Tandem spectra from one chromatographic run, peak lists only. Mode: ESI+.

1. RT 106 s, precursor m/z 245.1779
peak_mz: 84.034 86.086 87.089 98.052 104.048 116.059 120.073 129.090 130.041 130.055 132.093 156.066 181.091 199.173 212.083 217.127 227.168 228.091 245.178
RA: 5 100 4 4 2 4 5 3 7 8 10 2 3 3 2 4 3 2 23

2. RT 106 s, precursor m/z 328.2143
peak_mz: 84.072 86.086 88.108 116.027 116.062 117.066 129.070 129.093 130.058 136.068 147.094 157.163 178.071 185.157 186.032 186.163 211.094 213.153 214.158 215.127 229.144 328.212
RA: 7 65 4 5 93 9 4 7 6 6 6 4 4 100 4 7 7 46 11 8 9 5

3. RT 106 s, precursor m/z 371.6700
peak_mz: 84.072 86.087 110.062 112.077 115.079 119.041 129.093 136.067 148.057 157.099 173.129 190.124 195.113 229.124 233.121 239.092 252.135 275.142 276.139 292.169 320.165 321.165
RA: 9 6 7 7 5 4 5 100 4 7 4 3 9 4 8 5 7 9 4 13 12 5

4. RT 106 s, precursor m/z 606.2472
peak_mz: 84.034 102.045 140.062 168.054 181.052 197.121 199.067 203.094 217.075 231.089 243.127 245.069 284.076 346.117 347.118 358.151 376.160 447.162 457.150 475.156 476.156 606.250
RA: 24 20 30 21 21 20 14 70 35 62 37 81 16 100 15 15 33 20 17 79 20 80

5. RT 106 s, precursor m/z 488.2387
peak_mz: 84.070 86.087 120.072 121.076 126.046 147.069 181.121 217.125 218.126 219.136 244.121 245.121 264.112 341.173 342.178 405.720 461.214 471.229 478.221 485.871 486.268 488.238
RA: 7 8 37 8 6 31 6 38 6 6 100 48 6 72 19 6 7 5 5 7 18 79

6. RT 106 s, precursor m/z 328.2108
peak_mz: 84.069 86.085 91.043 101.060 110.060 116.061 117.062 129.096 136.067 142.078 156.070 185.155 186.158 211.099 213.148 214.151 229.150 230.145 244.148 292.147 312.139 318.149
RA: 2 64 2 2 3 100 8 5 6 3 2 96 13 2 50 9 6 2 2 2 2 3

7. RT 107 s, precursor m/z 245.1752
peak_mz: 84.033 86.086 87.087 91.045 98.051 107.039 110.063 120.071 121.064 125.059 130.038 130.056 131.051 147.033 154.061 160.977 195.124 200.173 217.123 226.116 227.070 245.177
RA: 10 100 9 3 4 4 6 11 3 4 7 8 4 3 5 3 3 4 6 4 4 10

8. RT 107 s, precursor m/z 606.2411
peak_mz: 84.034 102.042 140.060 168.053 181.051 203.094 217.070 231.090 243.121 245.066 261.130 279.129 346.114 367.151 376.163 412.119 447.156 449.932 457.134 475.149 604.314 606.240
RA: 15 15 38 16 17 89 20 47 24 100 18 14 64 14 56 13 15 13 17 92 15 55

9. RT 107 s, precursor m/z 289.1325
peak_mz: 84.032 84.070 86.086 106.041 110.062 116.058 120.071 195.098 212.132 217.071 217.121 218.129 218.960 228.094 234.114 243.013 245.114 248.122 253.114 254.144 257.135 283.157
RA: 60 22 39 47 34 21 100 29 32 30 26 18 16 20 23 23 54 18 26 19 33 16

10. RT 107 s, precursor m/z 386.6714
peak_mz: 84.071 86.086 110.060 111.046 120.072 129.093 130.054 136.066 165.045 166.040 167.071 182.068 183.137 195.141 201.122 227.105 244.126 266.120 283.133 284.134 287.168 377.671
RA: 33 21 26 18 33 20 18 100 18 17 16 18 17 20 16 35 29 16 17 25 19 22

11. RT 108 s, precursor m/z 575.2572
peak_mz: 98.049 115.072 120.070 126.044 187.102 216.088 217.073 217.119 218.123 226.109 234.098 245.117 246.121 313.131 314.117 331.145 332.146 350.189 428.195 429.195 470.227 575.257
RA: 6 5 33 9 7 10 14 7 7 20 5 48 7 7 6 41 5 6 39 6 8 100

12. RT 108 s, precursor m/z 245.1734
peak_mz: 84.030 85.019 86.084 88.093 117.056 120.067 129.090 130.020 130.041 131.035 132.082 132.096 150.077 151.070 160.069 181.083 182.089 197.080 198.124 217.123 222.913 245.171
RA: 25 12 100 11 9 14 12 10 26 8 8 11 10 8 8 9 10 9 18 9 8 22

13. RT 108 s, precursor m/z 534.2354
peak_mz: 110.057 113.061 120.041 129.100 130.074 139.073 141.055 148.033 156.064 211.144 219.063 229.140 244.115 288.086 306.101 312.172 351.189 376.177 403.150 470.229 516.234 534.238
RA: 14 14 15 15 17 12 22 21 34 14 18 100 13 59 66 15 13 49 13 13 21 60

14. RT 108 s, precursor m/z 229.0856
peak_mz: 84.032 125.059 129.090 153.053 153.089 181.084 182.086 229.086
RA: 3 23 2 2 8 100 7 57

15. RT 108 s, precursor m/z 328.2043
peak_mz: 84.067 86.084 116.058 117.060 129.092 136.061 185.152 186.155 211.091 213.146 214.150 227.101 229.139
RA: 5 52 100 2 4 6 97 13 2 48 4 2 8

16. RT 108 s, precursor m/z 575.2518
peak_mz: 98.050 115.074 120.069 126.042 187.094 195.101 198.093 216.100 217.071 217.122 226.104 234.095 244.114 245.114 246.118 331.141 350.190 428.188 429.198 430.169 470.214 575.250
RA: 9 9 37 7 8 6 6 6 7 18 19 11 6 33 7 40 7 51 14 6 11 100

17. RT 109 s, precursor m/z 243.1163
peak_mz: 84.029 86.083 96.031 103.035 121.014 125.057 126.041 129.049 130.035 136.087 152.099 169.120 179.126 181.082 182.149 184.075 197.113 198.112 210.044 225.108 226.103 243.117
RA: 18 50 4 6 5 4 4 6 15 4 5 4 4 7 4 4 100 9 5 37 3 14

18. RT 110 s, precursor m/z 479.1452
peak_mz: 136.063 173.076 181.081 203.084 204.095 213.142 229.083 251.065 252.067 253.060 269.074 270.126 364.214
RA: 3 3 2 7 2 3 4 100 10 2 3 15 2

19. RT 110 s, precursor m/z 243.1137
peak_mz: 84.029 84.064 85.068 86.083 87.086 101.058 102.041 110.033 129.051 129.102 130.037 151.020 153.090 169.117 197.110 198.114 199.108 214.960 225.106 226.099 228.085 243.114
RA: 28 3 4 39 4 3 3 3 11 4 5 3 4 5 100 16 5 3 43 5 3 15

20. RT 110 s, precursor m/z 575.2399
peak_mz: 86.084 115.072 120.066 126.040 198.094 213.106 216.078 216.109 217.067 217.115 218.118 226.100 234.088 245.106 246.110 331.136 332.145 350.180 428.183 429.183 470.206 575.240
RA: 5 6 33 6 6 19 6 6 6 26 6 14 7 21 6 34 5 8 42 7 9 100

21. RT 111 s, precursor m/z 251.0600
peak_mz: 81.056 84.027 84.065 86.082 87.042 91.030 101.090 120.050 120.065 129.088 130.068 147.088 179.098 191.092 204.101 228.862 238.108 240.034 244.093 244.148 246.815 251.059
RA: 5 6 19 31 5 4 7 5 11 16 7 5 5 4 5 5 4 4 5 5 4 100

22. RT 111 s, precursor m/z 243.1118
peak_mz: 83.023 84.030 86.081 87.085 101.059 110.058 115.034 116.056 120.063 125.052 129.049 141.049 169.058 170.058 197.109 198.112 201.042 225.104 225.137 235.088 236.096 243.109
RA: 3 22 25 3 3 4 4 3 10 3 26 5 4 5 100 5 4 34 4 4 4 8

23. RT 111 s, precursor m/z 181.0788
peak_mz: 82.049 84.030 111.078 115.992 119.033 120.941 121.067 122.035 125.057 132.929 134.041 148.996 150.061 153.084 153.119 159.951 168.885 170.031 181.079
RA: 2 1 2 2 1 2 2 2 16 2 2 2 3 1 2 3 1 3 100

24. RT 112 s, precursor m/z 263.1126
peak_mz: 86.080 103.037 116.054 117.058 120.063 121.067 244.141 263.113
RA: 6 2 81 4 100 8 2 34

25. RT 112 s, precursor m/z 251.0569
peak_mz: 84.066 91.040 110.055 120.061 124.041 126.040 129.085 137.000 146.024 157.087 181.086 183.089 197.137 200.106 219.988 226.037 227.981 233.274 234.012 235.076 242.140 251.058
RA: 47 9 10 14 8 9 35 8 8 10 9 11 20 14 9 12 13 8 10 13 11 100

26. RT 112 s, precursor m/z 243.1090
peak_mz: 84.028 85.011 85.026 86.080 110.056 113.028 120.067 129.047 130.032 132.082 141.043 158.084 169.113 181.078 185.101 192.076 197.106 197.135 198.109 225.100 228.093 243.111
RA: 53 5 4 29 8 4 5 26 6 5 4 6 8 4 4 5 100 9 20 73 5 22

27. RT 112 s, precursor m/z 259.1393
peak_mz: 84.065 85.051 86.080 115.034 116.055 120.061 129.084 130.053 136.057 142.045 146.060 147.094 154.052 155.062 170.039 175.099 186.113 188.049 223.085 242.135 244.078 259.140
RA: 100 22 26 10 9 9 43 11 12 23 8 20 7 14 85 12 8 95 12 8 12 96

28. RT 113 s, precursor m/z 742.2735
peak_mz: 112.067 136.054 157.083 170.030 179.069 185.074 213.998 232.131 233.103 239.072 267.052 275.079 275.120 283.041 292.146 299.000 303.040 337.080 423.144 490.543 511.136 742.275
RA: 5 6 4 4 3 5 3 4 7 6 3 5 26 3 7 3 3 3 7 3 4 100

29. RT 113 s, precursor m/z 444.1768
peak_mz: 84.027 84.064 86.079 102.037 110.056 130.045 130.068 132.063 147.054 147.095 155.058 159.070 170.039 188.049 213.137 225.079 229.082 232.109 245.084 270.091 287.107 444.178
RA: 15 17 10 14 17 19 20 16 14 26 8 20 10 10 10 21 8 9 13 14 10 100

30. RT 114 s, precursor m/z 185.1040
peak_mz: 86.078 111.003 112.076 112.093 114.073 126.943 128.037 128.932 137.023 138.067 140.089 143.012 152.023 157.072 157.111 157.132 158.112 161.023 165.095 173.037 174.009 185.103
RA: 34 1 1 7 4 1 2 1 1 1 11 1 1 1 12 2 4 4 1 2 1 100

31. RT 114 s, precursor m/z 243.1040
peak_mz: 84.027 84.065 86.079 99.079 114.042 120.066 129.045 129.084 130.030 141.049 148.049 149.062 181.073 197.103 200.082 201.035 209.060 217.109 225.095 227.059 233.125 243.105
RA: 13 8 100 5 6 6 17 8 20 7 7 5 10 58 6 5 7 7 43 5 5 6

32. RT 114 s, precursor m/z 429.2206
peak_mz: 84.029 86.078 110.057 120.065 125.051 131.051 185.106 199.152 203.076 204.086 211.086 212.090 218.097 225.098 227.089 227.144 284.071 307.087 358.030 385.805 386.154 427.181
RA: 4 20 6 4 3 3 3 13 100 4 3 3 3 3 4 4 3 3 4 3 3 3

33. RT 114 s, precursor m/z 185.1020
peak_mz: 84.061 86.078 87.081 101.056 112.091 113.095 114.071 128.036 134.010 139.105 140.085 141.084 157.108 158.112 170.024 174.009 185.102
RA: 1 35 2 1 10 1 6 1 1 1 10 1 14 2 2 1 100

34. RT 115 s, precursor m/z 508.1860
peak_mz: 83.041 86.078 110.051 111.054 120.060 129.081 133.038 136.069 169.072 207.085 227.081 245.113 263.101 279.095 327.095 339.055 391.161 392.160 419.150 437.149 490.173 508.186
RA: 3 12 40 4 5 5 3 3 3 3 12 5 7 4 6 3 13 3 16 4 4 100

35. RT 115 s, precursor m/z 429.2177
peak_mz: 86.078 110.050 127.067 129.082 130.041 147.052 156.052 169.051 185.137 199.152 201.029 203.075 204.078 217.086 222.088 224.083 226.101 227.138 229.078 251.067 285.060 427.135
RA: 11 4 3 3 3 3 3 2 2 11 3 100 7 7 3 3 3 3 2 4 3 3

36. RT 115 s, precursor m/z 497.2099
peak_mz: 86.077 110.050 127.064 155.057 156.058 214.094 229.121 230.082 231.085 232.081 240.138 267.046 267.133 268.134 303.035 306.063 331.020 343.162 348.116 382.146 414.161 497.212
RA: 5 8 26 25 4 3 7 100 12 4 8 5 8 6 7 3 6 3 3 3 4 14

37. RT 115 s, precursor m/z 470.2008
peak_mz: 86.077 101.050 123.071 147.052 148.058 151.064 171.072 181.076 181.105 199.062 209.101 227.055 229.072 229.123 244.097 245.099 245.154 272.121 306.142 452.196 467.120 468.193
RA: 10 6 9 8 6 7 7 13 35 16 24 19 10 7 100 15 12 6 9 8 7 6

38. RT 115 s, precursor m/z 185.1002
peak_mz: 86.077 87.081 101.051 112.090 113.013 114.070 128.036 129.045 140.083 157.108 185.100
RA: 36 2 1 9 1 5 1 1 12 14 100

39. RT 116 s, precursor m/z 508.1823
peak_mz: 83.041 84.026 86.077 93.024 110.050 111.050 116.050 120.061 136.052 138.044 181.080 217.110 227.081 251.114 263.097 391.154 419.146 420.149 437.149 438.155 490.176 508.182
RA: 3 2 8 2 47 3 1 2 2 2 3 1 14 2 2 8 12 3 3 2 3 100

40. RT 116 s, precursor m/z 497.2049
peak_mz: 86.077 116.046 117.047 120.060 127.064 136.054 155.054 213.058 229.119 230.080 231.084 232.077 240.139 259.080 263.096 267.128 268.127 305.044 343.149 497.206
RA: 5 3 2 2 17 4 13 4 3 100 7 3 5 7 4 5 6 3 3 13

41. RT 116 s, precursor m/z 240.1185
peak_mz: 86.077 93.016 96.026 110.050 111.053 112.006 120.047 121.032 154.016 154.058 156.041 166.036 181.111 183.100 191.094 195.124 197.101 208.079 211.107 229.122 234.087 235.096
RA: 100 11 10 38 8 11 8 8 8 10 9 62 10 15 8 14 25 15 9 11 21 16

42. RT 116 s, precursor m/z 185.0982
peak_mz: 86.075 87.076 112.089 114.069 128.035 140.081 141.082 145.080 157.106 158.109 185.098
RA: 46 1 11 5 2 13 2 1 16 2 100

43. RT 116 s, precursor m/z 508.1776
peak_mz: 83.040 86.076 93.024 110.049 111.052 120.057 141.039 143.092 169.031 209.070 227.078 228.080 263.101 339.040 391.152 392.157 419.143 420.145 437.146 490.170 491.171 508.177
RA: 2 6 2 37 2 1 1 1 1 3 13 1 1 1 8 2 11 2 2 3 1 100

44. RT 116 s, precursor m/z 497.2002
peak_mz: 84.024 86.075 110.047 116.047 120.058 127.063 133.037 136.052 155.058 156.058 181.069 213.054 230.078 231.080 240.136 259.041 259.076 260.075 263.099 267.127 494.169 497.200
RA: 3 4 4 7 10 10 5 7 7 4 3 3 100 7 6 2 21 4 8 3 3 9

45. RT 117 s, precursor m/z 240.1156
peak_mz: 81.026 84.057 86.076 87.080 110.049 116.057 120.138 135.069 138.038 156.045 159.050 166.033 167.024 178.104 196.121 213.129 216.055 217.111 218.059 223.120 225.086 236.079
RA: 8 9 40 25 100 11 8 9 10 14 12 15 8 14 8 9 9 11 8 23 14 8

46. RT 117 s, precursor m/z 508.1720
peak_mz: 83.040 86.075 93.023 110.048 111.052 120.056 138.039 141.075 169.067 181.076 209.069 227.076 228.077 263.098 340.145 391.147 392.153 419.139 420.140 437.145 490.163 508.172
RA: 1 3 1 22 1 1 1 1 1 1 1 13 1 1 1 6 1 11 3 2 3 100

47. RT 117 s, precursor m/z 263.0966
peak_mz: 86.075 103.033 116.047 117.047 120.056 121.058 263.096
RA: 2 5 76 4 100 7 30

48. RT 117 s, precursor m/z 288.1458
peak_mz: 84.024 84.059 86.075 116.045 118.061 120.057 128.078 129.077 130.079 132.077 136.051 143.090 153.039 157.068 171.083 175.077 195.077 217.044 217.101 245.083 246.095 277.055
RA: 15 7 100 11 8 26 6 80 8 13 7 28 4 40 28 13 4 6 6 6 6 6

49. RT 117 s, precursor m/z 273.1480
peak_mz: 84.059 88.055 103.034 112.063 115.066 116.045 120.052 129.077 130.022 130.042 130.073 138.038 140.057 158.063 159.066 175.084 205.056 214.105 229.115 256.123 257.132 273.147
RA: 6 5 4 11 3 13 6 5 3 5 4 3 3 22 6 15 3 11 4 9 4 100

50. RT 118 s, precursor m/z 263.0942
peak_mz: 103.030 116.045 117.047 120.055 121.057 263.094
RA: 4 92 8 100 6 43

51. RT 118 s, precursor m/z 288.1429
peak_mz: 84.022 84.057 86.074 87.078 106.025 110.048 118.060 120.055 128.079 129.075 130.078 132.074 143.088 157.067 159.063 171.080 175.074 176.080 217.043 245.087 265.101 288.146
RA: 5 4 100 6 5 3 7 8 10 35 5 7 20 10 4 21 19 4 2 6 3 12

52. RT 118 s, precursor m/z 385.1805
peak_mz: 84.060 86.073 87.080 98.038 110.046 126.028 136.048 137.048 156.047 169.102 183.115 186.090 189.090 197.093 198.095 211.108 266.077 286.128 287.132 301.097 310.158 385.181
RA: 4 13 3 3 5 4 3 2 4 19 14 5 16 32 5 15 3 100 11 3 7 64

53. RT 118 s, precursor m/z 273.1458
peak_mz: 83.039 84.024 84.061 86.073 99.058 112.059 114.076 115.060 116.044 116.080 129.074 130.038 130.071 158.062 159.065 170.122 175.083 185.052 214.008 214.109 256.126 273.147
RA: 3 3 6 3 3 7 3 4 3 4 6 3 7 14 2 6 5 2 2 4 8 100

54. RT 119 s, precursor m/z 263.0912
peak_mz: 103.030 116.044 117.047 120.054 121.056 263.091
RA: 3 100 5 93 6 36

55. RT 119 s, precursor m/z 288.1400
peak_mz: 84.023 86.073 87.076 106.023 118.059 120.055 128.081 129.074 130.074 132.072 143.086 157.067 171.079 172.082 175.073 288.140
RA: 4 100 7 3 7 11 5 18 2 3 7 3 21 4 26 6

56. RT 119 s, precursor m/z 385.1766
peak_mz: 86.073 101.047 110.045 136.047 155.056 169.100 183.114 186.087 189.087 197.091 198.095 211.104 215.100 266.075 283.095 286.125 287.126 296.106 310.156 315.095 363.115 385.177
RA: 10 3 9 5 3 23 20 3 12 36 4 15 3 6 3 100 16 4 8 3 6 65

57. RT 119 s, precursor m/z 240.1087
peak_mz: 81.023 84.020 84.058 86.073 87.077 110.046 116.041 139.096 156.048 166.028 167.030 178.099 197.090 207.104 217.110 220.062 223.114 225.080 229.117 230.117 234.080 235.075
RA: 6 26 8 100 11 94 11 7 15 27 8 6 20 6 14 8 13 14 13 12 23 17

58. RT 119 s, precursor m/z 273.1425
peak_mz: 84.022 84.056 86.074 97.054 98.035 110.043 112.060 113.047 115.059 116.042 120.053 129.075 130.069 136.047 158.060 158.079 159.058 214.104 255.141 256.121 257.123 273.142
RA: 3 4 8 5 5 4 7 4 4 10 5 10 4 6 4 5 5 12 4 8 4 100

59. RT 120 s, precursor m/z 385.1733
peak_mz: 84.022 86.073 101.045 110.045 155.059 169.098 183.111 189.085 197.089 207.080 211.101 217.074 235.072 259.086 266.074 286.121 287.126 310.157 315.092 363.111 364.115 385.173
RA: 12 20 8 35 19 16 23 15 36 5 15 10 6 7 12 100 15 9 17 25 5 64

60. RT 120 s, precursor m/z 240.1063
peak_mz: 84.019 86.074 87.076 102.030 110.043 110.070 111.046 113.062 138.036 166.029 169.106 177.025 178.096 190.090 197.090 222.745 223.013 223.107 225.074 229.106 234.082 235.074
RA: 19 100 8 7 78 5 10 6 10 26 5 5 16 8 10 5 5 10 5 8 10 29

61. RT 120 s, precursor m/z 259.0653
peak_mz: 80.029 84.055 84.989 86.073 87.070 107.025 110.045 116.043 120.053 123.009 130.075 136.044 146.022 156.045 172.023 185.060 188.076 217.059 219.031 236.048 247.984 259.063
RA: 7 7 6 19 8 11 15 8 43 7 9 7 7 7 7 7 6 6 7 7 7 100

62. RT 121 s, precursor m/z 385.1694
peak_mz: 84.020 86.072 101.045 110.043 155.058 169.096 183.110 189.085 197.087 211.100 217.073 237.077 259.081 266.070 270.764 286.119 287.119 296.102 310.150 315.090 363.107 385.169
RA: 9 30 11 42 19 24 21 17 44 14 26 12 11 20 10 100 11 15 13 33 66 73

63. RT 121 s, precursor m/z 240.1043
peak_mz: 83.036 84.022 86.072 95.035 110.044 111.047 116.041 120.053 121.047 156.039 166.021 177.024 178.083 180.991 197.084 211.867 223.110 225.075 229.112 234.078 235.076 236.081
RA: 7 16 100 8 81 9 16 7 6 16 44 7 5 5 16 7 33 7 12 24 18 9

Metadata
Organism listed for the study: Homo sapiens
Acquired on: maXis
Sample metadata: setting: aerobic; medium: tryptic soy broth; method: C18 reverse phase, positive ESI, maXis Impact HD; strain: Streptococcus vestibularis F0396; extract: SPE, 100% methanol elution; material: culture supernatant
Title: HMP cultures full set
